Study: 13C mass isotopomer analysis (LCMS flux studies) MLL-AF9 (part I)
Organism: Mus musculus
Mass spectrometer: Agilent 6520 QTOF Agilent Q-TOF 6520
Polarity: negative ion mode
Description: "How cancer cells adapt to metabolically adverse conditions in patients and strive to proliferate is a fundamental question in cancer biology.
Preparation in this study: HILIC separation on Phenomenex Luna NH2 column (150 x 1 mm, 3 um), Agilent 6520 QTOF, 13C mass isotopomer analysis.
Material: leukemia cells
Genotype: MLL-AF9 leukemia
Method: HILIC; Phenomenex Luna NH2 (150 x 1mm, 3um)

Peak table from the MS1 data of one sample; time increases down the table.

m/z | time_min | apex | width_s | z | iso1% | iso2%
648.263 | 1.72 | 2.8e3 | 5 | - | - | -
538.256 | 1.72 | 2.3e3 | 10 | - | - | -
513.289 | 1.72 | 1.6e3 | 12 | - | - | -
645.129 | 1.74 | 2.2e3 | 14 | 1 | 46 | -
722.597 | 1.74 | 1.5e3 | 8 | - | - | -
723.593 | 1.76 | 4.7e3 | 16 | 1 | 54 | -
472.251 | 1.76 | 2.4e3 | 17 | - | - | -
695.563 | 1.76 | 2.3e3 | 5 | 1 | 50 | -
719.153 | 1.76 | 1.5e3 | 7 | - | - | -
398.288 | 1.76 | 1.3e3 | 5 | - | - | -
271.101 | 1.77 | 1.7e3 | 12 | - | - | -
527.279 | 1.77 | 1.6e3 | 15 | - | - | -
486.255 | 1.77 | 1.2e3 | 11 | - | - | -
661.366 | 1.77 | 1.2e3 | 21 | - | - | -
343.168 | 1.79 | 4.0e3 | 16 | - | - | -
517.274 | 1.79 | 2.5e3 | 38 | - | - | -
529.289 | 1.79 | 2.1e3 | 11 | - | - | -
444.239 | 1.79 | 1.7e3 | 19 | - | - | -
520.113 | 1.79 | 1.7e3 | 8 | - | - | -
476.223 | 1.79 | 1.5e3 | 12 | - | - | -
325.034 | 1.79 | 1.3e3 | 11 | - | - | -
285.100 | 1.81 | 4.5e3 | 16 | - | - | -
374.245 | 1.81 | 3.3e3 | 6 | - | - | -
513.297 | 1.81 | 2.1e3 | 10 | - | - | -
695.556 | 1.81 | 2.0e3 | 10 | 1 | 58 | -
459.209 | 1.81 | 1.6e3 | 9 | - | - | -
299.030 | 1.81 | 1.5e3 | 10 | - | - | -
623.317 | 1.81 | 1.4e3 | 9 | - | - | -
519.272 | 1.81 | 1.3e3 | 6 | - | - | -
458.225 | 1.81 | 1.2e3 | 13 | - | - | -
375.278 | 1.82 | 4.5e3 | 23 | - | - | -
199.132 | 1.82 | 2.1e3 | 21 | - | - | -
711.307 | 1.82 | 1.8e3 | 8 | - | - | -
443.239 | 1.82 | 1.8e3 | 7 | - | - | -
579.339 | 1.82 | 1.6e3 | 7 | - | - | -
416.308 | 1.84 | 5.6e3 | 20 | - | - | -
297.243 | 1.84 | 4.9e3 | 12 | 1 | 24 | -
519.109 | 1.84 | 4.4e3 | 17 | - | - | -
451.315 | 1.84 | 2.8e3 | 8 | - | - | -
515.336 | 1.84 | 2.3e3 | 9 | - | - | -
571.313 | 1.84 | 2.1e3 | 9 | - | - | -
487.277 | 1.84 | 1.9e3 | 4 | - | - | -
373.284 | 1.84 | 1.9e3 | 9 | - | - | -
437.135 | 1.84 | 1.8e3 | 12 | - | - | -
461.116 | 1.84 | 1.7e3 | 11 | 1 | 47 | -
553.299 | 1.84 | 1.7e3 | 5 | - | - | -
265.110 | 1.84 | 1.6e3 | 12 | - | - | -
679.324 | 1.84 | 1.2e3 | 13 | - | - | -
313.080 | 1.86 | 5.8e3 | 31 | 1 | 33 | -
281.247 | 1.86 | 5.4e3 | 22 | 1 | 26 | -
439.286 | 1.86 | 5.0e3 | 35 | 1 | 35 | 41
607.286 | 1.86 | 3.8e3 | 17 | 1 | 45 | 47
371.277 | 1.86 | 2.9e3 | 14 | - | - | -
771.510 | 1.86 | 2.6e3 | 13 | - | - | -
461.336 | 1.86 | 2.5e3 | 6 | - | - | -
521.107 | 1.86 | 2.2e3 | 16 | - | - | -
453.319 | 1.86 | 2.1e3 | 10 | - | - | -
385.254 | 1.86 | 2.0e3 | 14 | - | - | -
533.391 | 1.86 | 2.0e3 | 8 | - | - | -
388.289 | 1.86 | 2.0e3 | 16 | - | - | -
533.126 | 1.86 | 1.9e3 | 15 | 1 | 46 | 62
297.047 | 1.86 | 1.8e3 | 17 | - | - | -
91.023 | 1.86 | 1.7e3 | 10 | - | - | -
256.059 | 1.86 | 1.6e3 | 15 | - | - | -
225.022 | 1.86 | 1.6e3 | 6 | - | - | -
572.314 | 1.86 | 1.4e3 | 11 | - | - | -
345.178 | 1.86 | 1.3e3 | 18 | - | - | -
412.260 | 1.86 | 1.3e3 | 7 | - | - | -
286.269 | 1.86 | 1.2e3 | 10 | - | - | -
623.324 | 1.86 | 1.2e3 | 18 | - | - | -
424.278 | 1.86 | 1.2e3 | 8 | - | - | -
379.257 | 1.87 | 3.9e3 | 18 | - | - | -
219.173 | 1.87 | 2.3e3 | 15 | - | - | -
556.317 | 1.87 | 2.1e3 | 15 | - | - | -
369.242 | 1.87 | 2.0e3 | 21 | - | - | -
333.227 | 1.87 | 1.9e3 | 20 | - | - | -
277.058 | 1.87 | 1.8e3 | 21 | - | - | -
517.342 | 1.87 | 1.5e3 | 10 | - | - | -
578.344 | 1.87 | 1.3e3 | 9 | - | - | -
372.286 | 1.87 | 1.3e3 | 9 | - | - | -
530.298 | 1.89 | 3.8e3 | 14 | - | - | -
463.324 | 1.89 | 3.8e3 | 21 | - | - | -
585.342 | 1.89 | 3.5e3 | 13 | 1 | 54 | -
387.274 | 1.89 | 3.4e3 | 16 | - | - | -
381.247 | 1.89 | 1.9e3 | 7 | - | - | -
279.123 | 1.89 | 1.7e3 | 15 | - | - | -
478.328 | 1.89 | 1.5e3 | 10 | - | - | -
385.168 | 1.89 | 1.5e3 | 16 | - | - | -
532.300 | 1.89 | 1.4e3 | 15 | - | - | -
816.600 | 1.89 | 1.3e3 | 9 | - | - | -
166.041 | 1.89 | 1.3e3 | 16 | - | - | -
475.357 | 1.91 | 2.5e3 | 7 | - | - | -
299.257 | 1.91 | 2.4e3 | 12 | - | - | -
269.246 | 1.91 | 2.4e3 | 16 | - | - | -
808.573 | 1.91 | 2.1e3 | 7 | - | - | -
242.175 | 1.91 | 2.0e3 | 19 | - | - | -
836.636 | 1.91 | 1.2e3 | 8 | - | - | -
392.291 | 1.92 | 4.7e3 | 10 | - | - | -
459.326 | 1.92 | 4.2e3 | 12 | - | - | -
554.341 | 1.92 | 3.6e3 | 11 | 1 | 40 | -
406.303 | 1.92 | 3.0e3 | 31 | - | - | -
766.535 | 1.92 | 2.5e3 | 18 | 1 | 55 | -
315.289 | 1.92 | 2.3e3 | 12 | - | - | -
724.586 | 1.92 | 2.1e3 | 11 | - | - | -
429.323 | 1.92 | 2.1e3 | 18 | - | - | -
438.294 | 1.92 | 1.9e3 | 8 | - | - | -
516.311 | 1.92 | 1.4e3 | 8 | - | - | -
577.345 | 1.92 | 1.4e3 | 6 | - | - | -
818.489 | 1.94 | 5.7e3 | 13 | 1 | 53 | -
724.488 | 1.94 | 5.6e3 | 12 | 2 | 72 | -
792.579 | 1.94 | 4.2e3 | 23 | - | - | -
392.287 | 1.94 | 4.0e3 | 19 | - | - | -
723.479 | 1.94 | 3.9e3 | 13 | 2 | 86 | -
580.349 | 1.94 | 2.0e3 | 13 | - | - | -
480.310 | 1.94 | 1.8e3 | 16 | - | - | -
464.324 | 1.94 | 1.7e3 | 12 | - | - | -
303.228 | 1.94 | 1.4e3 | 10 | - | - | -
754.572 | 1.96 | 4.5e3 | 8 | - | - | -
871.690 | 1.96 | 3.7e3 | 14 | - | - | -
818.586 | 1.96 | 3.1e3 | 17 | 1 | 58 | -
780.573 | 1.96 | 3.1e3 | 23 | - | - | -
778.580 | 1.96 | 2.3e3 | 19 | 1 | 49 | -
770.575 | 1.96 | 2.1e3 | 9 | - | - | -
515.341 | 1.96 | 2.1e3 | 8 | - | - | -
428.336 | 1.96 | 2.1e3 | 15 | - | - | -
802.578 | 1.96 | 1.6e3 | 11 | - | - | -
493.358 | 1.96 | 1.4e3 | 8 | - | - | -
718.598 | 1.96 | 1.3e3 | 28 | - | - | -
830.624 | 1.97 | 4.3e3 | 13 | 1 | 66 | 50
401.323 | 1.97 | 3.6e3 | 20 | - | - | -
804.607 | 1.97 | 3.5e3 | 9 | 1 | 40 | -
872.676 | 1.97 | 2.4e3 | 9 | 1 | 59 | -
869.675 | 1.97 | 2.3e3 | 13 | 1 | 71 | -
704.558 | 1.97 | 2.1e3 | 10 | - | - | -
460.337 | 1.97 | 1.9e3 | 4 | - | - | -
132.994 | 1.97 | 1.7e3 | 18 | - | - | -
874.657 | 1.97 | 1.6e3 | 13 | 1 | 58 | -
303.232 | 1.97 | 1.6e3 | 18 | - | - | -
856.648 | 1.97 | 1.3e3 | 7 | - | - | -
599.520 | 1.99 | 3.7e3 | 15 | - | - | -
336.325 | 1.99 | 3.6e3 | 16 | 1 | 38 | -
730.567 | 1.99 | 3.5e3 | 14 | 1 | 56 | -
539.321 | 1.99 | 3.4e3 | 9 | 1 | 52 | -
676.533 | 1.99 | 3.1e3 | 8 | - | - | -
221.153 | 1.99 | 2.6e3 | 19 | - | - | -
489.347 | 1.99 | 2.4e3 | 12 | - | - | -
794.564 | 1.99 | 2.4e3 | 22 | - | - | -
793.581 | 1.99 | 2.0e3 | 23 | - | - | -
882.653 | 1.99 | 1.7e3 | 9 | - | - | -
858.636 | 1.99 | 1.6e3 | 17 | - | - | -
170.027 | 1.99 | 1.5e3 | 16 | - | - | -
795.582 | 1.99 | 1.3e3 | 17 | - | - | -
511.354 | 1.99 | 1.3e3 | 15 | - | - | -
697.564 | 1.99 | 1.2e3 | 14 | - | - | -
533.395 | 2.01 | 5.4e3 | 11 | 1 | 53 | 24
729.569 | 2.01 | 2.8e3 | 8 | - | - | -
808.591 | 2.01 | 2.4e3 | 8 | 1 | 52 | -
470.308 | 2.01 | 2.1e3 | 7 | - | - | -
866.672 | 2.01 | 1.8e3 | 15 | 1 | 82 | -
509.358 | 2.01 | 1.8e3 | 24 | - | - | -
581.353 | 2.01 | 1.8e3 | 17 | - | - | -
793.167 | 2.01 | 1.3e3 | 22 | 1 | 78 | 101
612.551 | 2.01 | 1.2e3 | 15 | - | - | -
923.512 | 2.01 | 1.2e3 | 5 | - | - | -
806.616 | 2.02 | 5.7e3 | 11 | 1 | 53 | -
703.576 | 2.02 | 5.2e3 | 4 | - | - | -
729.421 | 2.02 | 4.0e3 | 10 | 1 | 61 | 35
765.399 | 2.02 | 3.8e3 | 12 | 1 | 44 | 52
808.598 | 2.02 | 2.5e3 | 12 | - | - | -
772.581 | 2.02 | 2.4e3 | 8 | - | - | -
566.550 | 2.02 | 2.4e3 | 10 | - | - | -
668.572 | 2.02 | 2.2e3 | 23 | - | - | -
253.215 | 2.02 | 2.1e3 | 15 | - | - | -
785.668 | 2.02 | 2.1e3 | 22 | - | - | -
816.612 | 2.02 | 1.7e3 | 17 | 1 | 72 | -
199.166 | 2.02 | 1.5e3 | 30 | - | - | -
611.545 | 2.02 | 1.2e3 | 11 | - | - | -
790.596 | 2.04 | 5.0e3 | 26 | 1 | 56 | -
477.361 | 2.04 | 4.3e3 | 17 | 1 | 47 | 61
432.329 | 2.04 | 3.8e3 | 5 | - | - | -
793.307 | 2.04 | 3.7e3 | 14 | 1 | 61 | -
895.686 | 2.04 | 2.8e3 | 14 | 1 | 71 | 41
850.626 | 2.04 | 2.6e3 | 11 | - | - | -
608.543 | 2.04 | 2.4e3 | 13 | 1 | 44 | -
279.231 | 2.04 | 2.4e3 | 24 | - | - | -
712.480 | 2.04 | 2.0e3 | 7 | - | - | -
781.576 | 2.04 | 1.8e3 | 25 | 1 | 75 | -
637.500 | 2.04 | 1.8e3 | 8 | - | - | -
757.561 | 2.04 | 1.5e3 | 20 | - | - | -
833.619 | 2.04 | 1.5e3 | 18 | - | - | -
784.661 | 2.04 | 1.3e3 | 9 | - | - | -
821.627 | 2.06 | 4.8e3 | 16 | - | - | -
461.354 | 2.06 | 4.1e3 | 14 | - | - | -
863.668 | 2.06 | 2.4e3 | 15 | 1 | 66 | -
826.604 | 2.06 | 2.0e3 | 10 | - | - | -
610.550 | 2.06 | 1.8e3 | 11 | - | - | -
775.618 | 2.06 | 1.6e3 | 20 | - | - | -
623.409 | 2.06 | 1.5e3 | 21 | - | - | -
737.537 | 2.06 | 1.5e3 | 5 | - | - | -
670.580 | 2.06 | 1.4e3 | 14 | - | - | -
